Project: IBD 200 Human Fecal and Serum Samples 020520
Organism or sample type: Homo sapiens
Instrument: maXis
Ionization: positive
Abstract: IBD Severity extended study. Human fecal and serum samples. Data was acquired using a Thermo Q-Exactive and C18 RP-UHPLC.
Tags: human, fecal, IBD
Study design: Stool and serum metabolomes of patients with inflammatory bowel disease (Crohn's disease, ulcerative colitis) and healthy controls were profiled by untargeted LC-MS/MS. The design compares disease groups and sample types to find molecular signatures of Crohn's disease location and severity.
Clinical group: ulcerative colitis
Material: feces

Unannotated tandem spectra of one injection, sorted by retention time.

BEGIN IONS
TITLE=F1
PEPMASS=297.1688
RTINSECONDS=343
120.0793 8
121.0883 10
124.0721 18
125.0818 30
126.0888 56
131.0708 85
136.0746 17
138.0916 8
140.0771 15
154.0751 72
164.0675 15
166.0855 100
167.0855 14
179.0908 20
180.0999 62
211.1230 11
271.1456 31
272.1439 7
END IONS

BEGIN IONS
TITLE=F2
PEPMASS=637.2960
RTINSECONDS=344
181.0858 5
210.0464 6
224.0646 49
225.0743 7
264.9226 5
313.1525 26
335.1334 100
336.1366 22
345.1623 8
347.1301 43
348.1437 5
387.1258 19
492.2053 7
511.2327 5
512.2196 9
617.2938 8
618.3058 7
637.2950 32
END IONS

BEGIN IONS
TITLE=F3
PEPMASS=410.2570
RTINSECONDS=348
123.0389 19
147.1141 24
159.1217 17
163.0707 18
207.0983 18
207.1339 15
209.1535 18
337.2484 35
355.2638 100
356.2601 16
373.2622 23
391.2842 48
END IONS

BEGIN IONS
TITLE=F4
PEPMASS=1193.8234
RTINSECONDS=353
391.2822 2
413.2654 100
414.2688 26
415.2790 13
416.2821 3
608.4048 9
608.9042 5
609.4097 2
800.5349 4
801.0367 4
803.5450 39
804.5471 20
805.5527 9
806.5621 3
END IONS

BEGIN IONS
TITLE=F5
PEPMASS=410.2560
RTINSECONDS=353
147.1155 4
159.1141 4
161.1288 3
173.1295 4
199.1450 3
203.1403 3
207.1345 3
217.1582 3
247.1666 4
319.2400 7
337.2506 29
338.2496 11
355.2615 100
356.2650 25
373.2731 31
374.2760 8
392.2406 5
392.7447 3
END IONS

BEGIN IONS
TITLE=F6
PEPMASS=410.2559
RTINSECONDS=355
123.0403 9
159.1151 12
163.1448 9
191.1411 11
199.1494 11
237.1130 8
309.1859 7
319.2451 11
337.2493 44
338.2580 14
355.2620 100
355.3296 7
356.2645 19
357.2921 9
373.2734 52
380.0938 7
408.2435 7
END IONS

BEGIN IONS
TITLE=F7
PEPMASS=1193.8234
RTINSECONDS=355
413.2649 100
414.2695 35
415.2835 47
416.2839 6
431.2760 3
545.2787 4
608.4052 4
803.5431 33
804.5414 19
805.5654 20
806.5453 5
END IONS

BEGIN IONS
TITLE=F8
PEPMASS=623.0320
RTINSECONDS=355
289.9436 5
331.9515 9
351.9581 6
393.9694 18
413.9711 7
415.9751 13
455.9832 13
475.9943 17
477.9877 27
478.9747 5
540.0065 99
541.0046 9
558.0185 34
623.0319 100
END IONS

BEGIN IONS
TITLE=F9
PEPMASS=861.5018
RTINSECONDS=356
123.0388 5
181.0860 3
413.2641 11
423.1910 3
435.2474 33
436.2532 12
437.2572 5
469.1996 3
471.2226 100
472.2269 41
473.2229 39
474.2204 5
819.5106 11
820.5172 4
821.5270 8
822.5206 5
823.4868 3
825.5237 8
END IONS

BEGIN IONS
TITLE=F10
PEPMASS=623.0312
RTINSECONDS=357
331.9533 8
333.9488 5
353.9541 4
393.9698 19
413.2636 5
413.9752 12
415.9713 14
455.9863 20
457.9841 8
475.9917 17
477.9880 34
540.0060 99
541.0129 11
558.0168 30
623.0316 100
END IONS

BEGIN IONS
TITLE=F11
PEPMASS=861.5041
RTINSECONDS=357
123.0424 3
237.1068 3
356.2692 2
413.2672 18
435.2461 45
436.2530 13
469.2085 3
471.2255 100
471.3123 10
472.2254 32
472.3086 4
473.2231 33
474.2274 5
819.5007 5
820.5081 4
821.5170 7
825.5303 7
826.5143 3
END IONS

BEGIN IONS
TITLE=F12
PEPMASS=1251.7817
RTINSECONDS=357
413.2611 5
435.2523 5
471.2234 100
472.2317 26
473.2227 43
474.2246 11
803.5429 3
803.5903 3
804.5430 3
820.5161 3
821.5126 3
825.5276 29
826.5332 14
827.5439 3
861.4939 31
862.5103 19
863.4973 18
864.5129 15
END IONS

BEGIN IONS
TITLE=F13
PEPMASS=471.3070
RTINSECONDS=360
80.9453 5
82.9436 5
121.0607 4
209.0783 6
413.2627 20
429.2280 6
435.2473 43
436.2458 13
447.2421 6
454.2833 4
471.3085 100
END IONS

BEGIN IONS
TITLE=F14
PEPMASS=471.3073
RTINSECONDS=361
80.9460 22
83.0587 6
139.0726 6
151.0728 7
413.2639 5
414.2639 5
429.2281 5
435.2485 46
436.2503 8
469.3097 6
471.3068 100
END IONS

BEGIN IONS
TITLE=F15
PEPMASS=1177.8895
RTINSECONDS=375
339.2675 3
357.2775 92
358.2814 23
359.2829 2
375.2888 45
376.2906 14
393.2992 10
767.5826 10
768.5808 6
769.5895 2
785.5925 100
786.5974 46
787.6010 16
788.6016 3
END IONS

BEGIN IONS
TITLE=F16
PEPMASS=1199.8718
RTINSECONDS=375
415.2811 79
416.2850 20
417.2865 3
433.2935 5
807.5756 100
808.5787 51
809.5813 16
810.5811 3
END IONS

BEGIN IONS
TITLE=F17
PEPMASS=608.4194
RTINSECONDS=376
123.0399 4
197.0790 5
293.1436 4
339.2675 7
340.2701 4
357.2780 100
358.2805 26
359.2831 4
375.2929 4
394.2625 4
403.2661 8
403.7649 3
412.2679 14
415.2806 5
431.2423 12
449.2546 14
599.9160 4
608.4214 8
END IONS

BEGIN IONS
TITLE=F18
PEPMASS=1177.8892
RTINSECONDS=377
339.2650 4
341.1133 2
357.2773 86
358.2793 22
359.2775 3
375.2891 58
376.2896 16
377.2979 3
393.3035 3
471.2210 2
767.5737 10
768.5673 2
785.5933 100
786.5975 58
787.5935 13
788.5837 5
879.4877 2
END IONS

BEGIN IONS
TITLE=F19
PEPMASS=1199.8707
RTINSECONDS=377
53.9733 2
353.1489 2
415.2820 74
416.2837 18
417.2888 4
433.2878 5
434.2939 4
807.5770 100
808.5751 51
809.5807 14
810.5721 2
END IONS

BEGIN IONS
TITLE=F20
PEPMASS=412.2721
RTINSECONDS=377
83.0838 6
149.1302 12
157.0992 6
159.1170 8
177.1602 6
189.1584 6
195.1403 9
196.1326 6
197.0728 7
209.0748 11
215.1783 7
243.2083 8
247.1640 19
339.2722 7
357.2778 100
358.2785 24
395.2232 6
397.3100 18
END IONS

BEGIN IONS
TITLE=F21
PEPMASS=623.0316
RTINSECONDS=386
287.9479 5
331.9505 10
351.9602 7
393.9690 12
413.9769 8
415.9709 12
455.9860 12
457.9820 5
475.9936 14
477.9893 35
540.0055 78
541.0076 13
558.0155 31
623.0298 100
END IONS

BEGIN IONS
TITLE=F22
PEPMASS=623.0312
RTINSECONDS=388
289.9443 8
331.9518 7
351.9603 5
393.9686 15
395.9688 6
413.9739 9
415.9674 11
455.9880 16
475.9920 19
477.9886 35
540.0038 86
541.0035 10
558.0204 24
623.0316 100
END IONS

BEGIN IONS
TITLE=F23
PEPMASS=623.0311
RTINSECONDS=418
269.9372 4
289.9409 5
331.9529 6
353.9576 6
393.9721 21
395.9694 6
413.9781 11
415.9703 11
455.9848 18
457.9865 7
475.9911 21
477.9881 30
478.9887 6
540.0050 97
541.0113 15
558.0131 37
602.0137 4
623.0320 100
END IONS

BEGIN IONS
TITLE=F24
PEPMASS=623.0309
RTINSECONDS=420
269.9355 4
291.9381 4
331.9540 10
353.9532 6
373.9644 5
393.9727 18
413.9766 7
415.9709 17
416.9576 4
455.9866 13
457.9831 5
475.9934 23
477.9883 25
478.9935 4
540.0051 93
541.0065 4
558.0187 27
623.0328 100
END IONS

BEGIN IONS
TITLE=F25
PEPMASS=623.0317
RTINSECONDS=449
237.1100 4
323.2520 11
331.9523 5
351.9603 6
393.9708 7
413.9742 6
415.9735 8
455.9897 11
457.9803 4
475.9913 10
477.9856 32
540.0052 81
541.0093 11
558.0142 20
623.0301 100
END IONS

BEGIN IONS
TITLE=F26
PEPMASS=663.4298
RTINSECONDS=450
123.0396 8
181.0811 7
307.1566 5
345.2357 100
346.2580 5
362.2140 5
391.2954 6
423.1963 5
660.3475 5
661.3118 5
661.4716 32
663.4309 44
END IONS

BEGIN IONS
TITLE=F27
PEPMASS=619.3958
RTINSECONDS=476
245.1142 26
289.9449 6
309.9454 5
333.9393 4
373.9713 5
393.9660 17
395.9642 8
413.9746 16
415.9753 10
455.9862 6
475.9890 17
477.9911 43
478.9865 6
540.0077 100
541.0041 8
558.0182 34
559.0355 6
619.3953 25
END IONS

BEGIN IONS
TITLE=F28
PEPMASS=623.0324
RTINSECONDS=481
245.1130 7
289.9433 6
309.9462 5
331.9531 6
373.9629 5
393.9714 11
395.9612 4
413.9776 8
415.9665 8
435.9793 4
455.9851 12
457.9875 4
475.9933 20
477.9891 29
478.9851 4
540.0064 75
558.0174 34
623.0320 100
END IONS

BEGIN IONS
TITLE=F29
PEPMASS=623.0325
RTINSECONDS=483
289.9438 6
331.9545 5
332.9411 4
333.9491 4
349.9675 4
351.9609 8
393.9706 19
411.9815 4
413.9766 8
415.9727 11
455.9853 15
457.9871 5
475.9931 15
477.9873 22
540.0049 82
541.0113 11
558.0149 25
623.0334 100
END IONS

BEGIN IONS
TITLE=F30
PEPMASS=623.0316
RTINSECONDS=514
269.9359 6
277.1385 5
289.9448 5
331.9522 5
337.2693 6
351.9552 9
393.9702 15
414.2696 4
415.9694 10
455.9914 15
457.9792 6
475.9897 19
477.9911 33
478.9823 4
540.0067 84
541.0099 24
558.0135 20
623.0317 100
END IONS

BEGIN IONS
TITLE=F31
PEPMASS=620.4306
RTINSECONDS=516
123.0382 10
197.0768 5
237.1074 6
269.9372 6
331.9511 7
333.9465 6
351.9663 5
393.9655 8
413.9733 14
415.9674 8
455.9900 19
475.9934 22
477.9890 27
495.9911 6
540.0064 100
541.0141 11
558.0140 29
559.0223 7
END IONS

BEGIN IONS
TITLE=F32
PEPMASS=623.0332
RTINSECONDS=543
165.0529 6
235.1262 7
270.9440 5
289.9405 8
331.9529 18
351.9588 10
393.9712 18
394.9765 6
413.9818 19
415.9719 16
455.9864 19
457.9829 7
475.9942 16
477.9882 48
540.0075 100
541.0098 12
558.0215 37
623.0293 94
END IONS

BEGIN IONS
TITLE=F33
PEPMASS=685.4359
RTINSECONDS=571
123.0412 7
137.0578 6
179.1128 6
216.9191 10
223.0920 5
226.9483 10
237.1058 11
239.0908 6
244.8463 5
252.8786 5
253.0981 5
281.0960 5
308.2990 5
327.1376 5
367.1744 7
421.1823 6
447.2699 5
685.4359 100
END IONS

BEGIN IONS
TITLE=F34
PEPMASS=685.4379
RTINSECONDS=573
111.1126 5
123.0404 6
135.0755 6
191.0276 6
216.9205 11
223.0937 5
226.9515 13
235.1249 5
239.0890 5
285.1292 5
293.1301 6
295.1471 6
311.1493 5
357.1454 5
381.1863 5
393.2299 5
683.3794 5
685.4345 100
END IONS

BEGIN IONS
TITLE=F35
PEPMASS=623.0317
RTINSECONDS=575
123.0412 11
137.0558 5
193.0872 5
209.0782 6
290.9263 6
331.9518 6
393.9712 19
413.9930 6
415.9744 9
455.9902 7
457.9785 5
475.9982 13
477.9877 31
540.0053 92
541.0078 8
558.0153 31
621.4568 5
623.0317 100
END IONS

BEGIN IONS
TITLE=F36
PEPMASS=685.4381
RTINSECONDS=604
80.9451 10
107.9657 6
123.0427 10
158.9630 9
179.0626 9
195.0978 8
209.0780 18
216.9215 6
223.1024 6
226.9510 19
235.1277 6
253.1044 6
293.1382 7
295.1503 12
311.1495 8
342.7765 8
355.0667 7
685.4351 100
END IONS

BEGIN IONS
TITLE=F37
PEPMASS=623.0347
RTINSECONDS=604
123.0399 14
137.0549 13
158.9639 8
181.0814 16
193.0836 11
209.0778 8
211.0915 9
216.9194 8
226.9538 11
282.8887 8
331.9545 14
413.9804 10
415.9742 10
475.9963 9
477.9933 20
540.0038 100
558.0192 21
623.0288 77
END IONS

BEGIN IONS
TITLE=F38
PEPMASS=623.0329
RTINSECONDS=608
90.9750 19
123.0405 16
216.9215 20
226.9497 15
237.1100 25
321.1667 11
331.9607 18
351.1760 15
373.9640 10
393.9700 15
413.9741 19
455.9891 28
475.9898 11
477.9909 34
540.0035 100
541.0143 11
558.0149 45
623.0318 100
END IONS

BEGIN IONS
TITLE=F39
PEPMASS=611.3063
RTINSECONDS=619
123.0407 24
158.9641 9
163.0713 10
181.0845 9
197.0727 10
200.9509 100
209.0756 8
216.9252 7
226.9492 18
237.1111 9
251.1283 10
267.1188 8
295.1530 8
309.1299 8
336.9189 8
351.1776 8
377.2275 7
609.3339 37
END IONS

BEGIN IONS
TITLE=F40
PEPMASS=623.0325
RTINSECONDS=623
123.0401 10
158.9628 15
193.0805 13
200.9509 15
226.9517 28
233.0718 11
295.1509 18
309.1593 10
393.9723 10
413.9664 14
415.9671 10
455.9869 16
475.9951 11
477.0049 11
477.9879 30
540.0087 81
558.0142 25
623.0295 100
END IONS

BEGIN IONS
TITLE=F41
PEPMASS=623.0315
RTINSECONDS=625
158.9628 16
165.0473 9
181.0804 9
191.0646 11
211.0912 11
216.9210 30
226.9515 23
237.1107 14
267.9406 8
349.2346 10
413.9703 10
475.9931 11
477.9906 24
540.0077 63
541.0063 11
558.0181 18
621.4303 9
623.0305 100
END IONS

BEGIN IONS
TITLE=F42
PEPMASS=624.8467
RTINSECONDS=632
90.9750 2
123.0404 2
158.9618 7
195.0969 3
216.9203 7
223.0936 2
226.9470 4
237.1094 3
455.9825 2
477.9944 3
540.0032 13
558.0175 3
622.0281 100
623.0334 15
END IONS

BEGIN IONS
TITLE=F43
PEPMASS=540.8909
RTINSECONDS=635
123.0430 17
137.0549 16
181.0786 15
200.9499 100
209.0823 8
216.9205 14
226.9502 13
235.1296 8
237.1076 15
251.1235 8
253.1049 10
277.1377 8
293.1436 11
295.1475 12
309.1669 9
336.9234 19
538.2670 8
539.2807 22
END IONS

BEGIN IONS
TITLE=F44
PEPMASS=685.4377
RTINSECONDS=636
123.0404 17
158.9622 13
179.0636 8
193.0848 7
195.1087 7
197.0785 15
216.9216 29
218.9250 12
226.9484 30
253.1385 9
267.1212 9
283.1191 9
329.1516 8
383.1672 7
683.3224 11
683.5632 8
683.6264 16
685.4385 100
END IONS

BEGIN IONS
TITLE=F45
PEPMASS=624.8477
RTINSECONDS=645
216.9222 6
226.9481 11
352.8961 4
420.8814 3
539.9997 2
621.4130 2
622.0299 100
623.0314 19
623.3019 3
END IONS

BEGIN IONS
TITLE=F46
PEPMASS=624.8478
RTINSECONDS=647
123.0399 4
158.9621 7
200.9486 7
216.9224 4
218.9170 3
226.9499 13
237.1068 3
285.1318 2
393.9731 2
475.9932 2
477.9866 3
540.0074 13
541.0307 2
558.0184 4
622.0287 100
623.0321 20
END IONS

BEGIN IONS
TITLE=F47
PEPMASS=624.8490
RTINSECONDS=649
123.0416 3
158.9632 2
165.0467 2
179.0652 2
200.9482 2
216.9230 4
226.9518 9
237.1104 3
393.9711 4
475.9897 2
477.9905 3
540.0050 11
558.0141 3
622.0304 100
623.0319 18
END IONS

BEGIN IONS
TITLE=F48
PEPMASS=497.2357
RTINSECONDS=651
83.0589 7
90.9755 100
121.0608 6
123.0405 26
137.0589 5
158.9632 31
165.0506 5
177.0876 5
179.0677 7
181.0843 4
184.8886 6
193.0826 5
195.0964 6
209.0770 9
226.9511 8
237.1080 8
251.1234 5
318.7914 9
END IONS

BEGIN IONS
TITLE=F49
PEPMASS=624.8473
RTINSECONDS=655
90.9761 8
123.0405 5
158.9622 8
179.0652 3
200.9511 3
209.0804 4
216.9218 10
226.9507 11
237.1062 3
251.1264 3
307.1508 3
455.9811 3
477.9900 4
540.0040 14
559.0276 2
621.9175 3
622.0289 100
623.0333 18
END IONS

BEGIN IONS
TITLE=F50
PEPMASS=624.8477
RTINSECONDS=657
90.9755 4
123.0411 6
158.9616 7
163.0693 3
179.0662 4
181.0808 4
195.0959 4
200.9517 4
216.9176 6
226.9486 16
237.1106 6
253.1050 4
351.1763 6
477.9831 8
540.0054 13
558.0195 4
622.0291 100
623.0331 23
END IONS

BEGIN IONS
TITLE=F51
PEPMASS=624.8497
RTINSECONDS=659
80.9462 2
123.0407 4
158.9615 2
178.0926 2
216.9193 9
226.9517 16
237.1080 4
253.1050 3
393.9671 3
413.9797 3
475.9933 3
477.9795 3
540.0025 6
558.0142 3
621.9425 2
622.0300 100
623.0366 19
623.3196 2
END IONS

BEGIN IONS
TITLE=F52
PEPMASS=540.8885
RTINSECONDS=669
137.0543 8
158.9654 14
181.0839 8
200.9518 100
216.9187 6
221.1148 10
226.9518 12
237.1085 28
251.1277 9
253.1037 9
271.1158 7
282.2959 7
295.1469 6
309.1680 8
336.9253 34
337.1595 6
539.2478 10
539.2842 8
END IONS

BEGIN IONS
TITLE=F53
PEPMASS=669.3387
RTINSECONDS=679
90.9756 9
103.0125 12
123.0413 14
158.9619 16
181.0806 8
200.9509 39
205.0837 7
209.0809 8
211.0955 7
216.9246 16
226.9499 100
237.1089 12
239.0868 8
293.1336 7
295.1450 10
311.1431 10
362.9152 8
411.1965 7
END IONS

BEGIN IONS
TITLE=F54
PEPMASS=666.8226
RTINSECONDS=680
90.9756 9
123.0403 17
137.0556 14
158.9619 15
179.0665 9
181.0832 12
193.0842 8
197.0767 7
200.9515 36
209.0765 7
216.9220 13
218.9182 7
226.9499 100
237.1080 13
251.1262 10
323.1436 9
326.8969 9
336.9271 11
END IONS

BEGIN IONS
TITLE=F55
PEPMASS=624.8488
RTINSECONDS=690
123.0437 4
158.9639 12
173.0205 3
200.9516 4
216.9223 8
218.9205 6
221.1177 3
226.9504 27
235.1311 4
311.1792 3
353.1604 3
367.1801 3
477.9885 4
540.0087 11
541.0057 4
558.0353 2
622.0282 100
623.0347 14
END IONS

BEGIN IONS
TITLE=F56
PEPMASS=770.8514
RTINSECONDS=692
123.0389 9
137.0575 10
158.9619 28
200.9469 12
216.9200 11
218.9164 6
226.9496 100
237.1062 6
305.1390 7
307.1527 7
311.1453 7
336.9280 7
362.9246 34
385.1839 8
430.9109 36
498.9029 7
767.7278 6
768.6619 7
END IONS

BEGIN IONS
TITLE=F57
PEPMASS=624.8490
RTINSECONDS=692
90.9754 4
123.0396 3
137.0554 2
158.9619 5
209.0721 3
216.9199 10
218.9168 2
226.9504 18
237.1092 2
267.1260 2
540.0092 10
541.0104 4
558.0077 2
622.0276 100
623.0323 20
END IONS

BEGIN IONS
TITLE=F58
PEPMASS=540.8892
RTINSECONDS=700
83.0600 8
121.0607 12
123.0387 15
137.0536 14
181.0841 10
197.0773 11
200.9508 100
216.9221 13
218.9156 9
221.1181 9
226.9485 21
237.1114 12
238.1134 10
272.9665 9
295.1534 14
336.9257 26
538.2823 10
539.2820 13
END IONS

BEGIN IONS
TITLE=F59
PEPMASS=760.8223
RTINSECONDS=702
90.9739 12
158.9607 17
180.0715 7
200.9534 9
209.0794 14
216.9217 37
218.9183 17
226.9488 100
249.1937 6
284.9077 10
294.9392 11
311.1437 6
352.8959 35
354.8997 10
362.9311 13
420.8853 23
422.8788 6
431.9109 6
END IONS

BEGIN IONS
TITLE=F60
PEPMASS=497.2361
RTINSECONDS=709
80.9442 5
90.9756 51
123.0399 16
158.9622 100
193.0845 8
221.1168 5
226.9499 43
237.1100 11
249.1048 6
251.1225 5
253.1023 8
291.1198 5
295.1180 6
295.1492 7
318.7929 6
365.1907 5
494.2806 5
495.2512 6
END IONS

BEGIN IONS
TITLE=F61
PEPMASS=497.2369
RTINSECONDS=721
90.9754 65
123.0405 15
137.0544 12
138.0618 6
153.0515 15
158.9629 100
162.9979 11
165.0516 7
177.0854 15
181.0836 7
195.0920 8
197.0795 9
205.0849 10
221.0811 7
226.9510 58
237.1103 10
277.1337 6
337.1583 8
END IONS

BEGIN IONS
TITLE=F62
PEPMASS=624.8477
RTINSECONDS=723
123.0404 9
158.9638 11
181.0820 4
193.0850 2
200.9527 5
216.9232 8
218.9166 2
226.9500 15
237.1090 5
269.1360 2
293.1360 2
352.8992 5
415.9777 2
455.9980 3
540.0069 10
621.9457 2
622.0286 100
623.0374 9
END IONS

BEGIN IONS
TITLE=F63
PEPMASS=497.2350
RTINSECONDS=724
83.0614 6
90.9758 100
121.0598 6
123.0402 11
137.0559 7
158.9625 97
177.0876 6
179.0699 19
181.0813 7
209.0766 6
226.9502 60
237.1059 8
251.1217 9
253.1053 8
265.1037 7
307.1507 5
437.2349 8
495.2483 9
END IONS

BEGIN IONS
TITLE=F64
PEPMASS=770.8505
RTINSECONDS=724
90.9740 6
123.0404 13
158.9623 19
179.0663 5
200.9512 12
213.9449 6
216.9211 7
218.9181 11
226.9503 100
237.0735 5
294.9367 12
298.9719 6
351.1534 6
362.9282 24
368.8852 6
430.9180 33
431.9228 6
767.7180 8
END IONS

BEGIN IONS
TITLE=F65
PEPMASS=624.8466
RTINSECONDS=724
90.9744 5
123.0385 4
158.9623 5
197.0762 4
200.9533 4
216.9204 11
218.9176 3
221.1179 3
226.9502 32
237.1102 4
279.1143 2
307.1481 2
311.1458 3
362.9254 3
539.9951 9
558.0182 5
622.0291 100
623.0321 16
END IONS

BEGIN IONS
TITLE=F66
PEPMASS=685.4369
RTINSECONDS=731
90.9758 18
123.0410 21
124.0471 7
137.0573 8
158.9640 15
194.0872 6
197.0789 11
216.9194 32
218.9168 13
226.9487 49
237.1070 11
286.1445 6
291.1518 6
295.1485 9
311.1412 8
683.3884 6
683.6223 10
685.4380 100
END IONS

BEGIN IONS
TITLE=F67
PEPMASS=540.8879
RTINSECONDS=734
123.0400 11
137.0534 8
179.0681 11
181.0824 5
200.9508 100
209.0782 5
226.9473 6
237.1084 11
253.1055 6
256.2615 10
263.1271 5
295.1122 5
295.1506 9
307.1500 11
311.2997 11
336.9231 6
409.2243 6
539.3198 5
END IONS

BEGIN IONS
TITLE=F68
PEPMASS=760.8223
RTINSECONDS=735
123.0424 8
158.9624 21
181.0845 7
193.0806 12
200.9497 8
216.9212 35
218.9221 13
226.9495 100
237.1068 6
311.1434 10
336.9283 11
352.8977 38
354.8899 9
362.9259 18
420.8845 19
422.8764 6
700.5986 6
757.6432 8
END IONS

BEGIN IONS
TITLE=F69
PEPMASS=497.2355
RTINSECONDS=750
83.0598 6
90.9761 55
123.0425 28
158.9622 100
163.0703 12
177.0828 5
179.0654 8
181.0810 17
193.0805 6
207.0958 5
211.0966 8
223.0976 6
226.9500 55
231.0990 6
235.1278 7
237.1077 9
251.1238 7
293.1383 5
END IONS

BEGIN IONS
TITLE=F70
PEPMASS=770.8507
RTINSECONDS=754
90.9753 9
123.0390 7
158.9624 6
179.0622 5
195.0977 5
200.9518 9
216.9231 6
226.9499 100
237.1055 14
268.9427 5
294.9380 17
351.1864 5
362.9249 42
369.1900 5
430.9140 23
498.9020 7
712.6299 5
767.7380 8
END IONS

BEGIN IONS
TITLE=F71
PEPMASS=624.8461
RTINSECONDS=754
90.9748 5
123.0410 3
137.0562 3
158.9626 10
216.9217 12
218.9168 4
226.9498 24
237.1078 3
251.1255 3
267.1152 3
281.1297 3
352.8900 3
420.8826 3
477.9884 7
540.0058 9
558.0194 5
622.0284 100
623.0292 20
END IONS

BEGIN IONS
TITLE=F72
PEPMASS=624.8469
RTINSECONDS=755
90.9734 4
123.0402 3
158.9631 6
179.0661 2
181.0833 3
216.9209 9
218.9176 4
226.9492 23
352.8953 3
393.9693 3
402.1992 2
457.9799 2
477.9891 4
540.0059 7
558.0098 3
621.9519 2
622.0274 100
623.0308 19
END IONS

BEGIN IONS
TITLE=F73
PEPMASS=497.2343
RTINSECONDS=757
83.0602 5
90.9754 68
123.0418 17
137.0553 5
158.9627 100
159.9666 7
161.0181 6
180.0695 5
181.0822 7
193.0851 7
198.0779 6
224.1000 6
226.9512 36
235.1271 12
237.1186 7
251.1244 5
253.1023 8
309.1329 10
END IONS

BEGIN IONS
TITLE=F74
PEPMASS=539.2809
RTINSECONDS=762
64.9766 11
90.9750 8
121.0618 6
158.9626 10
179.1074 11
181.0801 14
193.0832 14
200.9501 100
206.8923 6
235.1241 7
237.1120 10
256.2611 12
267.1182 7
277.1409 6
311.3011 7
336.9216 6
471.2316 6
537.2573 8
END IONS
